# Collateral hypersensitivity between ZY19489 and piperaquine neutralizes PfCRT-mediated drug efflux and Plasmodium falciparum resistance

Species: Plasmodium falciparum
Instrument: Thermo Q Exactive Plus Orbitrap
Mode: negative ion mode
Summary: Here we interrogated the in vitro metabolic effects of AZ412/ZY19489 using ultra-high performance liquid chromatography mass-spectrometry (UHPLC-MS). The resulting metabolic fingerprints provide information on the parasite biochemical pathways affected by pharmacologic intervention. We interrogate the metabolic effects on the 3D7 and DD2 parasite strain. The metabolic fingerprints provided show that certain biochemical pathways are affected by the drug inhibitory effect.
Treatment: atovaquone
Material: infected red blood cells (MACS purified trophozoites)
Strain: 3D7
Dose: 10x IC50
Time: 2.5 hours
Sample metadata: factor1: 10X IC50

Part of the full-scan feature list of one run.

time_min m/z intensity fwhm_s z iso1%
11.00 226.146 5.2e5 82 - -
11.00 171.103 4.2e5 44 - -
11.00 323.030 4.0e5 8 1 10
11.17 218.140 5.1e5 5 - -
11.23 217.004 4.8e5 4 - -
11.32 217.004 4.6e5 5 - -
11.33 369.023 7.4e4 7 1 11
11.34 362.052 3.3e5 7 1 11
11.40 219.088 1.8e5 4 - -
11.44 171.103 4.1e5 13 - -
11.57 195.034 9.2e4 7 - -
11.72 171.067 1.0e5 9 1 8
11.73 145.051 5.6e4 23 - -
11.77 339.041 8.0e4 10 - -
11.80 160.936 2.3e5 104 - -
11.80 177.077 1.3e5 91 1 8
11.80 130.945 1.2e5 21 - -
11.80 174.899 1.1e5 7 - -
11.80 204.943 6.2e4 23 - -
11.80 159.940 5.9e4 26 - -
11.82 172.901 1.0e5 6 - -
11.84 214.182 5.2e5 4 - -
11.85 157.124 5.1e5 6 - -
11.87 158.026 9.9e4 4 - -
11.92 214.182 5.1e5 5 - -
11.95 116.036 7.8e4 56 - -
11.96 159.067 3.8e5 3 - -
11.97 261.039 4.2e5 7 1 7
12.01 264.095 9.4e4 7 - -
12.01 241.070 8.1e4 7 - -
12.02 265.092 1.9e5 7 1 8
12.02 218.104 9.7e4 34 - -
12.02 259.023 5.3e4 7 - -
12.07 157.124 4.9e5 8 - -
12.08 219.088 2.8e5 58 - -
12.08 248.034 6.7e4 7 - -
12.11 262.130 5.2e4 31 - -
12.12 165.039 5.8e4 38 - -
12.26 155.036 1.1e5 5 - -
12.27 153.016 1.0e5 115 - -
12.31 151.040 9.4e4 6 - -
12.31 483.186 8.7e4 7 1 18
12.31 165.039 6.2e4 16 - -
12.33 210.151 2.4e5 10 1 14
12.36 226.146 5.2e5 128 - -
12.36 232.120 2.0e5 162 - -
12.39 344.282 8.7e4 9 1 19
12.40 209.005 5.4e4 190 - -
12.41 223.021 1.2e5 189 - -
12.43 219.088 1.8e5 3 - -
12.43 155.033 5.9e4 48 - -
12.46 219.088 1.7e5 14 - -
12.49 284.991 6.4e4 24 - -
12.50 219.144 1.2e5 161 - -
12.51 299.007 1.2e5 29 - -
12.52 202.988 3.1e5 35 1 7
12.53 141.056 2.6e5 51 1 9
12.58 245.035 2.1e5 35 - -
12.71 246.172 1.7e5 221 - -
12.71 200.166 9.6e4 48 1 14
12.72 172.098 3.7e5 137 - -
12.72 179.015 6.7e4 62 - -
12.76 247.058 1.0e5 7 - -
12.83 238.038 8.2e4 50 - -
12.84 169.049 4.4e5 47 - -
12.84 178.019 5.4e4 62 - -
12.85 219.088 1.6e5 4 - -
12.85 239.035 6.6e4 49 - -
12.86 219.028 1.2e5 49 - -
12.87 275.089 1.5e5 7 1 10
12.88 161.082 1.0e5 8 - -
12.89 150.024 7.8e4 109 - -
12.91 131.035 2.5e5 8 1 7
12.91 262.039 1.4e5 33 - -
12.91 195.027 1.1e5 53 - -
12.91 217.035 8.0e4 36 - -
12.92 171.103 4.5e5 55 - -
12.92 218.032 1.5e5 49 - -
12.92 151.020 1.1e5 99 - -
12.92 151.023 9.7e4 168 - -
12.92 147.047 6.2e4 162 - -
12.93 138.056 3.9e5 5 1 8
12.93 219.088 1.6e5 33 - -
12.93 194.031 1.2e5 50 - -
12.93 220.027 8.7e4 46 - -
12.93 182.046 7.5e4 5 - -
12.93 261.074 6.0e4 20 - -
12.94 221.024 7.0e4 50 - -
12.96 263.035 9.2e4 35 - -
12.96 197.023 5.6e4 104 - -
13.01 196.027 5.3e4 106 - -
13.02 247.058 1.4e5 6 1 8
13.05 158.010 1.6e5 7 - -
13.05 243.024 7.3e4 11 - -
13.06 373.063 4.7e5 7 1 12
13.06 257.040 3.1e5 9 1 8
13.06 291.043 2.1e5 6 1 7
13.06 290.047 1.5e5 6 - -
13.06 176.033 1.2e5 7 - -
13.06 201.033 1.1e5 7 - -
13.06 273.005 9.2e4 9 - -
13.06 114.020 6.8e4 9 - -
13.06 157.026 5.4e4 7 - -
13.07 274.962 2.5e5 7 1 5
13.07 152.020 7.6e4 116 - -
13.07 288.051 7.2e4 8 - -
13.07 549.106 7.0e4 5 - -
13.08 289.047 7.3e4 8 - -
13.09 175.032 1.1e5 7 - -
13.09 175.041 5.7e4 5 - -
13.10 161.046 9.7e4 7 - -
13.11 187.062 1.4e5 11 1 10
13.15 147.030 1.7e5 8 - -
13.17 363.036 3.7e5 6 1 11
13.19 217.109 5.6e4 102 - -
13.20 157.124 4.8e5 171 - -
13.20 165.039 8.3e4 55 - -
13.20 262.130 6.1e4 26 - -
13.23 202.109 1.1e5 21 - -
13.23 258.208 8.6e4 25 - -
13.23 234.135 5.3e4 243 - -
13.25 411.128 5.8e4 6 1 19
13.26 289.040 5.5e4 7 - -
13.27 159.011 3.2e5 9 1 5
13.27 275.023 1.5e5 4 1 8
13.27 291.032 1.5e5 7 - -
13.27 245.033 1.4e5 9 1 9
13.27 158.015 8.2e4 9 - -
13.27 223.024 6.0e4 6 - -
13.28 203.018 1.8e5 9 - -
13.28 290.036 1.4e5 7 - -
13.28 202.022 9.3e4 9 - -
13.28 215.018 7.5e4 6 - -
13.35 260.044 1.0e5 6 - -
13.37 917.224 5.5e4 4 2 76
13.38 633.129 3.8e5 8 1 22
13.39 305.070 4.8e5 8 2 22
13.41 174.957 4.8e5 18 - -
13.41 145.051 3.0e5 7 1 7
13.41 218.066 9.3e4 9 - -
13.41 112.041 7.7e4 9 - -
13.44 554.125 1.1e5 6 1 18
13.46 228.197 2.7e5 26 1 15
13.46 131.035 1.2e5 8 - -
13.47 261.074 3.6e5 3 - -
13.47 338.068 1.8e5 6 1 11
13.49 117.056 2.0e5 29 1 7
13.49 171.067 1.1e5 9 - -
13.49 168.067 6.9e4 84 - -
13.52 275.089 1.7e5 6 1 10
13.52 354.063 6.1e4 6 - -
13.53 154.088 1.8e5 26 1 9
13.53 219.088 1.6e5 13 - -
13.54 259.131 1.2e5 6 1 12
13.54 231.063 9.2e4 6 - -
13.54 245.079 6.5e4 6 - -
13.55 165.039 8.0e4 17 - -
13.55 188.057 6.9e4 5 - -
13.60 528.269 3.7e5 8 1 23
13.61 112.986 2.0e5 12 - -
13.62 145.051 4.6e5 6 1 6
13.64 242.213 6.6e4 20 1 17
13.64 299.007 6.5e4 29 - -
13.66 161.046 1.6e5 8 1 6
13.67 376.138 6.5e4 6 - -
13.68 166.997 1.5e5 6 - -
13.68 258.029 6.1e4 6 - -
13.69 219.088 1.4e5 17 - -
13.69 259.025 9.4e4 6 - -
13.72 143.072 3.4e5 40 - -
13.74 169.051 5.8e4 6 - -
13.75 245.035 8.5e4 29 - -
13.77 202.988 2.0e5 29 - -
13.80 161.082 3.0e5 11 - -
13.80 130.051 7.2e4 12 - -
13.80 299.235 6.4e4 19 - -
13.81 217.035 1.4e5 14 - -
13.81 195.027 1.2e5 15 - -
13.81 189.077 1.2e5 14 - -
13.81 165.039 8.8e4 15 - -
13.81 221.024 8.5e4 32 1 21
13.81 179.015 6.9e4 32 - -
13.82 262.039 2.3e5 31 - -
13.82 604.072 1.7e5 6 1 20
13.82 263.035 1.5e5 31 - -
13.82 261.042 1.5e5 31 - -
13.82 220.027 1.0e5 32 - -
13.82 306.046 5.8e4 28 - -
13.82 219.031 5.3e4 32 - -
13.85 157.051 8.2e4 7 - -
13.86 587.032 1.3e5 6 - -
13.86 238.038 8.9e4 31 - -
13.86 203.035 6.7e4 16 - -
13.87 402.012 7.4e4 6 - -
13.88 275.018 4.5e5 9 1 7
13.89 382.102 1.8e5 6 1 18
13.89 239.035 7.5e4 31 - -
13.89 628.059 5.7e4 6 - -
13.90 194.031 1.2e5 16 - -
13.90 131.014 5.8e4 34 - -
13.91 218.032 2.7e5 15 - -
13.91 219.028 2.2e5 14 1 16
13.91 271.120 1.6e5 5 1 16
13.91 151.020 1.1e5 33 - -
13.91 150.024 8.2e4 32 - -
13.91 178.019 5.4e4 17 - -
13.92 232.156 3.1e5 21 - -
13.93 147.030 2.1e5 4 - -
13.93 160.936 1.3e5 35 - -
13.93 153.016 9.7e4 34 - -
13.93 152.020 6.3e4 33 - -
13.94 184.986 5.2e5 2 - -
13.94 196.939 4.9e5 11 - -
13.94 297.135 2.9e5 5 1 19
13.94 450.983 6.6e4 4 - -
13.94 273.003 5.5e4 5 - -
13.95 214.969 3.7e5 2 - -
13.95 357.157 1.9e5 6 1 23
13.95 288.968 1.6e5 5 - -
13.95 287.972 1.1e5 5 - -
13.95 246.956 9.1e4 3 - -
13.95 189.041 7.1e4 4 - -
13.95 177.040 6.9e4 4 - -
13.95 117.020 6.0e4 6 - -
13.95 258.959 5.7e4 5 - -
13.96 174.952 3.4e5 7 - -
13.96 115.004 1.2e5 5 - -
13.96 244.961 9.4e4 19 - -
13.96 290.969 9.1e4 6 - -
13.96 268.133 8.6e4 5 - -
13.96 333.112 8.5e4 5 - -
13.96 272.975 5.3e4 6 - -
13.96 258.976 5.2e4 18 - -
13.97 548.868 4.1e5 30 - -
13.97 388.869 1.5e5 22 - -
13.97 801.824 1.0e5 11 - -
13.98 199.957 4.4e5 4 - -
13.98 690.919 1.5e5 7 - -
13.98 713.842 1.4e5 13 - -
13.98 202.949 1.3e5 12 - -
13.98 350.906 1.2e5 6 - -
13.98 740.798 1.0e5 13 - -
13.98 116.929 8.2e4 26 - -
13.98 350.874 7.9e4 3 - -
13.98 794.827 6.1e4 2 - -
13.99 350.931 3.1e5 8 - -
13.99 350.910 3.0e5 6 - -
13.99 305.070 1.7e5 6 2 25
13.99 138.971 1.5e5 5 - -
13.99 368.936 1.3e5 7 - -
13.99 285.020 6.3e4 6 - -
13.99 350.745 6.1e4 9 - -
13.99 350.903 6.1e4 7 - -
14.00 827.378 3.2e5 6 1 16
14.00 174.627 1.8e5 3 - -
14.00 966.797 1.5e5 6 - -
14.00 213.973 1.5e5 11 - -
14.00 157.950 1.3e5 9 - -
14.00 625.860 1.2e5 12 - -
14.00 384.904 1.2e5 10 - -
14.00 618.862 6.9e4 4 - -
14.00 454.876 6.5e4 5 - -
14.00 349.985 6.3e4 5 - -
14.00 378.914 6.3e4 10 - -
14.00 775.941 5.8e4 6 - -
14.00 615.371 5.4e4 6 - -
14.01 514.954 4.1e5 8 - -
14.01 951.905 9.4e4 6 - -
14.01 915.862 6.0e4 6 - -
14.01 551.848 5.8e4 6 - -
14.01 809.807 5.7e4 9 - -
14.01 900.798 5.4e4 11 - -
14.01 743.389 5.2e4 10 - -
14.02 538.865 5.2e5 5 1 9
14.02 127.577 4.5e5 9 - -
14.02 710.837 2.4e5 10 - -
14.02 739.396 2.3e5 6 1 15
14.02 651.413 1.4e5 6 - -
14.02 158.951 1.2e5 10 - -
14.02 791.335 8.3e4 7 2 95
14.02 633.842 8.1e4 7 - -
14.02 709.841 6.7e4 9 - -
14.02 369.000 6.5e4 5 - -
14.02 254.104 6.4e4 9 - -
14.02 832.004 6.1e4 6 - -
14.02 729.307 6.1e4 8 - -
14.02 224.998 5.8e4 7 - -
14.02 706.844 5.7e4 7 - -
14.02 721.825 5.7e4 8 - -
14.02 614.869 5.1e5 7 1 11
14.02 714.830 2.8e5 5 - -
14.02 915.360 2.5e5 6 - -
14.02 533.875 2.2e5 9 - -
14.02 209.986 2.1e5 7 - -
14.02 902.774 1.8e5 6 - -
14.02 802.812 1.8e5 4 - -
14.02 564.833 1.3e5 12 - -
14.02 212.978 1.1e5 6 - -
14.02 755.763 1.1e5 10 - -
14.02 712.880 1.1e5 5 - -
14.02 553.342 1.1e5 7 - -
14.02 703.353 1.0e5 7 - -
14.02 855.410 7.7e4 6 - -
14.02 383.908 7.5e4 8 - -
14.02 465.360 7.0e4 7 - -
14.02 679.997 6.1e4 8 - -
14.02 565.321 5.9e4 8 - -
14.02 839.357 5.6e4 5 - -
14.02 446.890 5.4e4 7 - -
14.03 626.848 4.0e5 6 - -
14.03 724.833 1.9e5 18 - -
14.03 542.858 1.4e5 7 - -
14.03 890.794 9.7e4 5 - -
14.03 186.936 8.2e4 5 - -
14.03 927.340 7.2e4 4 - -
14.03 638.827 6.4e4 3 - -
14.03 827.879 5.4e4 7 2 96
14.04 174.981 3.0e5 3 - -
14.04 450.883 2.8e5 7 - -
14.04 174.935 2.4e5 5 - -
14.04 579.798 2.3e5 15 - -
14.04 174.895 1.6e5 7 - -
14.04 350.992 1.0e5 7 - -
14.04 462.862 8.6e4 6 - -
14.04 174.916 7.5e4 5 - -
14.04 175.289 7.1e4 5 - -
14.04 889.806 6.1e4 8 - -
14.04 943.391 5.9e4 6 - -
14.05 174.987 1.3e5 3 - -
14.05 156.950 9.3e4 5 - -
14.05 175.018 8.7e4 3 - -
14.05 641.325 7.9e4 7 - -
14.05 362.901 7.3e4 8 - -
14.05 174.928 6.8e4 6 - -
14.05 653.303 5.3e4 5 - -
14.06 174.941 2.8e5 5 - -
14.06 274.982 2.2e5 6 - -
14.06 810.444 6.9e4 3 - -
14.07 274.883 2.8e5 12 - -
14.07 174.982 1.9e5 2 - -
14.07 350.856 9.0e4 6 - -
14.07 588.077 6.5e4 6 - -
14.07 477.339 5.7e4 9 - -
14.08 199.957 3.4e5 10 - -
14.08 174.940 2.8e5 3 - -
14.08 174.974 2.6e5 3 - -
14.08 264.953 2.5e5 6 - -
14.08 189.077 1.5e5 8 - -
14.08 166.015 1.1e5 6 - -
14.08 898.425 8.3e4 6 - -
14.08 174.999 7.5e4 7 - -
14.08 350.990 7.3e4 4 - -
14.08 187.062 6.2e4 24 - -
14.09 918.035 2.7e5 6 1 26
14.09 302.046 1.7e5 6 - -
14.09 174.929 5.4e4 8 - -
14.10 424.050 5.2e4 5 - -
14.12 299.235 6.4e4 11 - -
14.13 246.063 2.1e5 6 - -
14.15 402.996 2.1e5 6 1 10
14.15 136.077 1.5e5 15 - -
14.15 139.040 9.5e4 7 - -
14.15 201.041 5.5e4 7 - -
14.16 174.939 1.1e5 5 - -
14.16 166.976 1.0e5 6 - -
14.17 442.018 1.3e5 6 - -
14.17 174.932 1.2e5 10 - -
14.17 320.979 1.1e5 6 - -
14.18 275.018 1.5e5 5 - -
14.19 201.077 3.7e5 7 1 10
14.19 232.047 1.0e5 6 - -
14.19 287.972 9.6e4 11 - -
14.20 381.073 8.0e4 6 - -
14.21 159.067 2.0e5 27 1 8
14.21 174.974 1.5e5 2 - -
14.24 174.961 2.3e5 13 - -
14.24 266.959 8.0e4 4 - -
14.25 177.040 6.2e4 11 - -
14.26 302.046 2.8e5 6 1 11
14.26 184.974 2.6e5 6 - -
14.26 140.967 2.0e5 6 - -
14.26 183.978 1.0e5 7 - -
14.26 196.886 9.5e4 6 - -
14.26 195.927 9.2e4 6 - -
14.26 558.066 8.6e4 6 - -
14.26 370.893 8.2e4 5 - -
14.27 624.854 1.6e5 6 - -
14.27 294.907 1.2e5 7 - -
14.27 470.871 9.1e4 7 - -
14.27 139.971 5.3e4 6 - -
14.28 142.963 5.4e4 7 - -
14.29 174.981 1.2e5 17 - -
14.30 440.134 1.0e5 7 1 23
14.30 202.109 7.1e4 13 - -
14.30 174.982 7.0e4 6 - -
14.30 163.041 5.3e4 7 - -
14.32 396.038 1.0e5 5 - -
14.33 338.990 2.2e5 7 1 7
14.33 176.936 1.3e5 7 - -
14.33 352.901 7.3e4 7 - -
